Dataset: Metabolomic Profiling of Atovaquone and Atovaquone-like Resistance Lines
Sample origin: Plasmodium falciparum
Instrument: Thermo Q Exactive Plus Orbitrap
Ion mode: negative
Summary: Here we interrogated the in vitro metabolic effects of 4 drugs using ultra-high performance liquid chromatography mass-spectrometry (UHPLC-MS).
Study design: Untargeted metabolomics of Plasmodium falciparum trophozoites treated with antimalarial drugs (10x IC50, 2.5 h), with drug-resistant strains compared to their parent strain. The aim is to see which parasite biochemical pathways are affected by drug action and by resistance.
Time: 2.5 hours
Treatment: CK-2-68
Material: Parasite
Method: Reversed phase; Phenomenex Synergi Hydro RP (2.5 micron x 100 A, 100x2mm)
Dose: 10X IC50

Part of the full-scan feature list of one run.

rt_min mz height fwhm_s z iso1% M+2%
13.49 308.978 5.7e5 8 1 5 -
13.49 182.997 1.0e5 9 - - -
13.50 159.066 6.0e5 34 1 8 -
13.51 177.040 1.9e5 7 - - -
13.51 198.077 1.7e5 7 - - -
13.51 928.062 1.1e5 5 1 32 -
13.52 380.016 2.2e5 7 - - -
13.52 125.061 1.6e5 8 - - -
13.52 620.020 1.6e5 7 1 19 -
13.52 169.050 1.1e5 13 - - -
13.52 367.019 1.1e5 6 - - -
13.53 753.060 9.2e4 5 2 48 -
13.54 423.153 1.0e5 7 - - -
13.55 214.036 2.2e5 6 - - -
13.55 241.012 1.3e5 7 - - -
13.55 202.903 1.2e5 3 - - -
13.55 619.996 1.1e5 7 - - -
13.56 764.051 3.8e5 8 1 21 -
13.56 259.057 2.4e5 5 - - -
13.56 234.135 1.7e5 53 - - -
13.56 112.040 1.5e5 8 - - -
13.56 188.093 1.2e5 11 - - -
13.56 224.130 9.8e4 11 - - -
13.57 454.231 3.4e5 6 1 23 -
13.58 250.973 3.9e5 8 - - -
13.58 162.888 1.9e5 13 - - -
13.59 588.075 5.7e5 6 1 18 -
13.59 289.068 5.0e5 6 1 11 -
13.59 136.077 4.2e5 15 1 9 -
13.59 162.893 4.1e5 10 - - -
13.59 164.889 2.7e5 13 - - -
13.59 160.893 2.6e5 10 - - -
13.59 156.895 2.6e5 10 - - -
13.59 159.894 2.5e5 11 - - -
13.59 169.087 2.4e5 7 1 12 -
13.59 176.909 2.1e5 10 - - -
13.59 204.904 2.0e5 13 - - -
13.59 164.895 1.8e5 10 - - -
13.59 161.890 1.8e5 13 - - -
13.59 173.909 1.6e5 9 - - -
13.59 158.890 1.5e5 14 - - -
13.59 161.894 1.5e5 11 - - -
13.59 158.893 1.5e5 10 - - -
13.59 202.903 1.4e5 7 - - -
13.59 197.043 1.4e5 7 - - -
13.59 201.905 1.3e5 11 - - -
13.59 170.911 1.3e5 13 - - -
13.59 198.905 1.1e5 10 - - -
13.59 166.891 1.1e5 14 - - -
13.59 163.890 1.0e5 13 - - -
13.59 160.889 1.0e5 13 - - -
13.61 129.092 6.3e5 7 1 7 -
13.61 174.908 1.4e5 10 - - -
13.61 415.318 1.0e5 8 - - -
13.62 463.999 9.6e4 5 - - -
13.63 320.052 5.2e5 4 1 9 -
13.63 198.992 3.0e5 10 - - -
13.63 219.562 2.5e5 7 2 22 -
13.63 184.976 1.0e5 4 - - -
13.64 416.060 3.3e5 4 - - -
13.64 545.139 1.6e5 4 - - -
13.64 597.147 1.2e5 4 - - -
13.64 205.072 1.1e5 10 - - -
13.64 418.006 9.8e4 5 - - -
13.65 440.133 6.4e5 7 1 19 -
13.65 228.051 5.5e5 6 1 10 -
13.65 299.234 4.7e5 36 - - -
13.65 493.131 1.5e5 4 - - -
13.65 418.019 1.3e5 6 - - -
13.65 274.054 1.2e5 5 - - -
13.66 266.958 5.5e5 4 - - -
13.66 539.985 3.3e5 5 1 12 -
13.66 282.953 2.9e5 7 - - -
13.66 840.036 2.2e5 5 1 26 -
13.66 500.963 1.9e5 5 - - -
13.66 184.976 9.7e4 4 - - -
13.67 173.009 4.4e5 7 - - -
13.67 203.056 3.9e5 12 1 9 -
13.67 538.100 1.6e5 6 1 18 -
13.67 332.190 1.2e5 9 - - -
13.67 273.004 9.9e4 10 - - -
13.68 630.275 1.7e5 8 1 31 -
13.69 348.185 4.7e5 8 1 16 -
13.69 314.877 2.1e5 6 - - -
13.69 292.895 1.5e5 6 - - -
13.69 195.927 1.4e5 5 - - -
13.69 196.885 1.1e5 7 - - -
13.70 202.109 4.4e5 10 1 10 -
13.70 436.956 3.4e5 7 - - -
13.70 140.967 3.3e5 7 - - -
13.70 120.994 1.6e5 7 - - -
13.70 142.963 1.2e5 7 - - -
13.70 479.040 1.1e5 6 - - -
13.71 254.949 2.1e5 9 - - -
13.72 178.963 4.9e5 10 - - -
13.72 414.045 3.2e5 6 1 14 -
13.72 284.223 1.4e5 14 - - -
13.73 157.087 5.9e5 19 1 9 -
13.73 141.056 4.1e5 11 1 8 -
13.73 165.019 2.1e5 7 - - -
13.73 176.926 1.9e5 5 - - -
13.73 194.967 1.9e5 5 - - -
13.73 153.056 1.1e5 49 - - -
13.73 256.971 1.1e5 5 - - -
13.73 229.002 9.7e4 9 - - -
13.74 176.936 1.8e5 15 - - -
13.74 200.945 1.3e5 12 - - -
13.75 558.065 3.9e5 7 1 16 -
13.75 373.307 2.9e5 19 1 22 -
13.75 276.199 2.9e5 17 1 13 -
13.75 334.958 2.8e5 5 - - -
13.75 411.083 2.4e5 6 1 14 -
13.75 337.105 1.9e5 7 - - -
13.75 145.014 1.2e5 7 - - -
13.75 334.131 9.5e4 9 - - -
13.75 188.957 9.2e4 7 - - -
13.75 266.900 9.2e4 5 - - -
13.76 208.062 4.0e5 7 1 11 -
13.78 191.093 3.3e5 13 - - -
13.78 200.986 1.3e5 8 - - -
13.79 156.067 3.4e5 8 1 8 -
13.79 273.073 1.6e5 10 - - -
13.79 163.040 1.5e5 8 - - -
13.79 255.085 1.1e5 12 - - -
13.79 279.106 9.5e4 12 - - -
13.80 237.075 2.1e5 10 - - -
13.80 174.113 1.9e5 30 - - -
13.80 334.072 1.7e5 7 - - -
13.81 296.184 4.0e5 9 1 15 -
13.81 199.098 2.1e5 5 - - -
13.81 251.051 1.5e5 8 - - -
13.82 376.100 1.1e5 10 - - -
13.83 197.080 1.2e5 9 - - -
13.84 223.020 4.0e5 9 1 8 -
13.84 168.981 1.7e5 8 - - -
13.84 138.056 1.3e5 8 - - -
13.84 402.046 1.3e5 8 - - -
13.84 257.101 1.1e5 6 - - -
13.84 327.038 1.1e5 8 - - -
13.84 155.033 9.7e4 10 - - -
13.85 317.099 4.9e5 6 1 17 -
13.85 185.082 4.0e5 57 - - -
13.85 215.093 1.6e5 15 - - -
13.85 211.098 1.6e5 8 - - -
13.85 326.061 1.2e5 4 - - -
13.85 286.068 9.4e4 5 - - -
13.86 313.130 1.1e5 6 - - -
13.88 290.197 1.8e5 17 - - -
13.88 213.075 1.6e5 31 - - -
13.88 152.019 9.5e4 38 - - -
13.89 298.970 3.6e5 7 - - -
13.89 374.956 2.0e5 6 - - -
13.89 152.039 1.0e5 7 - - -
13.90 260.150 3.5e5 25 1 15 -
13.90 138.985 3.3e5 6 - - -
13.90 200.129 2.5e5 17 - - -
13.90 287.089 1.4e5 5 - - -
13.90 115.076 1.2e5 13 - - -
13.91 523.990 6.3e5 7 1 11 -
13.91 191.090 4.9e5 9 - - -
13.91 508.025 2.6e5 8 - - -
13.91 304.213 2.2e5 11 1 18 -
13.91 554.984 1.8e5 4 - - -
13.91 363.120 1.6e5 6 1 19 -
13.91 190.093 1.3e5 8 - - -
13.91 303.077 1.2e5 13 - - -
13.91 145.104 1.2e5 2 - - -
13.91 145.069 1.1e5 9 - - -
13.91 726.001 9.6e4 6 1 29 -
13.92 291.181 4.0e5 6 - - -
13.92 875.035 2.0e5 6 1 31 -
13.94 289.068 4.7e5 6 1 11 -
13.94 313.163 2.2e5 9 1 18 -
13.95 274.057 2.7e5 5 - - -
13.95 147.091 2.2e5 10 - - -
13.97 196.976 4.6e5 6 - - -
13.97 189.094 2.8e5 30 1 9 -
13.97 401.016 2.4e5 6 1 10 -
14.00 248.023 3.2e5 7 1 10 -
14.00 199.061 1.5e5 8 - - -
14.00 161.046 1.3e5 10 - - -
14.01 378.098 4.1e5 6 1 13 -
14.01 285.073 1.0e5 6 - - -
14.02 273.109 1.5e5 5 - - -
14.03 199.098 1.5e5 6 - - -
14.03 144.046 1.0e5 6 - - -
14.04 664.118 4.0e5 7 1 26 -
14.05 415.355 5.1e5 11 1 25 -
14.05 159.066 4.2e5 12 1 8 -
14.05 182.989 3.7e5 27 - - -
14.05 157.051 2.2e5 8 - - -
14.05 391.310 1.6e5 12 1 22 38
14.05 197.082 1.0e5 11 - - -
14.06 355.261 7.3e5 10 1 20 -
14.07 377.136 3.0e5 7 - - -
14.07 444.070 2.0e5 7 1 16 -
14.09 188.982 3.3e5 7 - - -
14.11 158.082 7.4e5 11 1 6 -
14.11 272.114 6.5e5 7 1 11 -
14.11 228.124 6.0e5 7 1 10 -
14.11 215.177 4.0e5 12 1 13 -
14.11 205.072 2.7e5 7 1 9 -
14.11 211.098 2.3e5 8 1 11 -
14.11 296.184 2.3e5 27 - - -
14.11 251.051 2.2e5 27 - - -
14.11 185.043 2.2e5 27 - - -
14.11 272.223 1.8e5 11 - - -
14.11 340.213 1.0e5 11 - - -
14.11 142.087 1.0e5 16 - - -
14.11 300.218 9.4e4 12 - - -
14.12 348.257 1.2e5 8 - - -
14.12 197.080 1.2e5 24 - - -
14.12 327.038 1.1e5 26 - - -
14.12 155.033 1.0e5 24 - - -
14.13 199.098 1.3e5 14 - - -
14.13 322.216 1.0e5 9 - - -
14.14 223.020 4.9e5 29 - - -
14.14 368.242 2.6e5 9 1 20 -
14.14 329.281 1.7e5 29 - - -
14.14 392.264 1.1e5 8 - - -
14.15 268.119 6.1e5 8 1 13 -
14.15 127.001 3.9e5 29 - - -
14.15 212.166 2.4e5 10 1 13 -
14.15 200.093 1.0e5 13 - - -
14.16 141.056 1.4e5 21 - - -
14.16 179.083 9.6e4 12 - - -
14.19 299.006 3.2e5 28 - - -
14.19 305.081 1.8e5 7 - - -
14.20 198.077 1.7e5 8 - - -
14.22 129.056 7.2e5 7 1 6 -
14.22 226.145 5.6e5 22 1 14 -
14.22 170.119 4.8e5 30 - - -
14.22 237.075 3.1e5 8 1 10 -
14.22 259.166 2.1e5 11 1 12 -
14.22 233.103 1.7e5 33 - - -
14.22 211.059 9.6e4 6 - - -
14.23 280.132 9.3e4 24 - - -
14.24 261.096 1.2e5 8 - - -
14.25 726.242 9.2e4 8 1 41 -
14.26 319.097 1.3e5 7 - - -
14.26 362.617 1.2e5 8 - - -
14.28 341.039 7.5e5 7 - - -
14.29 153.016 1.2e5 39 - - -
14.29 305.023 1.1e5 25 - - -
14.30 232.155 4.3e5 24 1 12 -
14.30 217.072 3.0e5 9 1 10 -
14.30 251.112 1.8e5 9 - - -
14.31 250.115 9.3e4 8 - - -
14.32 224.129 1.6e5 14 - - -
14.35 187.061 2.4e5 16 - - -
14.36 462.067 4.1e5 6 1 16 -
14.36 313.129 3.2e5 7 1 18 -
14.36 373.150 1.8e5 7 - - -
14.36 457.603 1.3e5 7 2 39 -
14.37 171.066 7.1e5 10 1 8 -
14.37 224.056 7.0e5 6 1 12 -
14.37 136.077 4.6e5 12 1 9 -
14.37 453.213 3.0e5 6 1 25 -
14.37 323.131 2.4e5 7 1 18 40
14.37 203.033 1.5e5 5 - - -
14.37 655.298 1.4e5 5 1 42 -
14.37 471.224 1.3e5 5 1 24 -
14.37 399.166 1.2e5 5 - - -
14.37 402.342 9.2e4 15 - - -
14.38 163.061 7.3e5 6 1 9 -
14.38 401.182 5.7e5 5 1 19 -
14.38 123.618 4.4e5 6 - - -
14.38 439.159 4.3e5 7 1 21 -
14.38 469.208 2.3e5 5 1 20 -
14.38 595.276 2.2e5 5 1 37 -
14.38 230.530 1.9e5 7 - - -
14.38 188.093 1.8e5 8 - - -
14.38 327.027 1.6e5 6 - - -
14.38 387.166 1.5e5 6 1 24 -
14.38 602.266 1.3e5 5 - - -
14.38 179.472 1.3e5 6 - - -
14.38 379.137 1.2e5 6 - - -
14.38 286.166 1.1e5 26 - - -
14.39 512.323 5.3e5 6 1 28 -
14.39 603.262 4.7e5 5 1 38 7
14.39 395.111 2.6e5 7 1 19 -
14.39 138.020 2.3e5 8 - - -
14.39 300.182 1.6e5 15 - - -
14.40 584.381 2.5e5 6 1 34 -
14.40 445.033 1.4e5 5 - - -
14.41 401.339 3.1e5 16 - - -
14.41 244.155 2.5e5 15 - - -
14.41 302.161 2.1e5 10 - - -
14.41 427.197 1.3e5 6 - - -
14.42 304.177 1.9e5 26 - - -
14.42 316.249 1.5e5 9 - - -
14.42 159.082 1.1e5 2 - - -
14.43 718.306 2.7e5 6 1 40 -
14.44 169.087 2.5e5 8 - - -
14.44 242.140 2.4e5 9 1 12 -
14.44 164.035 1.2e5 5 - - -
14.44 301.213 9.8e4 10 - - -
14.45 265.127 4.7e5 19 - - -
14.45 247.117 3.4e5 13 - - -
14.45 159.124 2.9e5 3 - - -
14.45 264.131 2.3e5 14 - - -
14.45 391.209 2.3e5 9 - - -
14.45 289.166 1.6e5 38 - - -
14.45 246.120 1.4e5 18 - - -
14.45 240.051 1.2e5 6 - - -
14.45 285.132 1.0e5 12 - - -
14.45 418.031 9.5e4 6 - - -
14.47 248.116 1.6e5 9 - - -
14.48 404.266 3.5e5 8 1 24 -
14.48 249.112 3.3e5 10 - - -
14.48 202.113 3.2e5 13 - - -
14.48 323.109 2.7e5 12 - - -
14.48 221.120 2.7e5 9 - - -
14.48 259.136 2.4e5 9 1 20 -
14.48 369.590 2.3e5 7 - - -
14.48 195.079 1.5e5 5 - - -
14.48 322.066 1.4e5 6 - - -
14.48 169.062 1.3e5 6 - - -
14.48 303.055 1.2e5 6 - - -
14.48 185.099 1.2e5 7 - - -
14.48 255.091 9.7e4 7 - - -
14.48 343.099 9.6e4 7 - - -
14.48 123.120 9.2e4 3 - - -
14.49 326.202 3.7e5 6 1 12 74
14.49 204.109 3.7e5 8 - - -
14.49 318.229 3.3e5 11 - - -
14.49 269.137 2.2e5 12 1 17 -
14.49 517.270 1.6e5 5 - - -
14.49 523.286 1.5e5 5 - - -
14.49 740.188 1.3e5 6 - - -
14.49 335.208 1.2e5 11 - - -
14.49 217.125 1.0e5 11 - - -
14.50 238.979 1.5e5 6 - - -
14.50 158.817 1.1e5 8 - - -
14.50 359.171 9.8e4 7 - - -
14.51 217.061 1.3e5 8 - - -
14.51 257.080 1.0e5 8 - - -
14.52 242.109 4.5e5 11 - - -
14.52 317.092 3.7e5 11 1 15 -
14.52 183.103 2.4e5 8 - - -
14.52 339.179 2.0e5 7 - - -
14.52 417.181 1.7e5 8 - - -
14.52 423.198 1.3e5 9 - - -
14.52 159.144 1.2e5 4 - - -
14.52 223.116 1.0e5 8 - - -
14.53 358.224 4.1e5 13 1 23 -
14.53 161.109 4.1e5 10 - - -
14.53 131.071 4.0e5 10 - - -
14.53 465.230 3.5e5 7 1 20 -
14.53 317.197 1.8e5 7 - - -
14.53 602.266 1.3e5 6 - - -
14.53 191.092 1.2e5 4 - - -
14.53 345.133 1.0e5 16 - - -
14.53 399.095 9.8e4 11 - - -
14.54 299.141 1.7e5 7 - - -
14.54 485.237 1.2e5 7 - - -
14.54 122.033 9.6e4 8 - - -
14.55 603.262 4.9e5 6 1 38 7
14.55 123.618 4.8e5 7 - - -
14.55 401.182 2.7e5 7 - - -
14.55 595.276 2.6e5 5 1 34 -
14.55 239.090 2.4e5 10 - - -
14.55 655.298 2.2e5 5 1 39 -
14.55 179.471 1.2e5 7 - - -
14.55 179.035 9.2e4 6 - - -
14.56 453.213 6.3e5 5 1 24 -
14.56 446.349 2.3e5 8 1 26 -
14.56 315.182 2.2e5 7 1 20 -
14.56 398.061 1.6e5 6 - - -
14.56 525.236 1.3e5 17 - - -
14.56 337.164 1.3e5 6 - - -
14.56 159.067 1.0e5 5 - - -
14.57 584.381 6.1e5 6 1 40 8
14.57 439.159 3.9e5 8 1 25 -
14.57 299.138 1.9e5 7 1 26 -
14.57 237.075 1.4e5 6 - - -
14.57 306.077 1.3e5 12 - - -
14.57 159.128 9.3e4 8 - - -
14.58 258.135 1.6e5 29 - - -
14.58 356.147 1.5e5 6 - - -
14.58 652.194 9.6e4 6 - - -
14.61 231.087 1.7e5 9 - - -
14.61 368.242 1.1e5 6 - - -
14.61 386.255 9.7e4 19 - - -
14.61 171.012 9.3e4 9 - - -
14.62 327.179 4.2e5 6 1 18 -
14.62 159.117 1.3e5 3 - - -
14.63 198.114 3.4e5 42 - - -
14.64 670.329 1.2e5 7 2 65 -
14.64 196.134 1.2e5 12 - - -
14.64 213.075 1.2e5 6 - - -
14.65 313.163 1.7e5 5 - - -
14.65 375.258 1.5e5 8 - - -
14.65 313.183 1.5e5 7 - - -
14.65 250.115 1.4e5 8 - - -
14.65 303.076 1.2e5 8 - - -
14.65 304.213 1.0e5 8 - - -
14.66 291.182 5.1e5 6 1 12 -
14.66 251.111 2.8e5 8 - - -
14.66 191.090 2.4e5 8 - - -
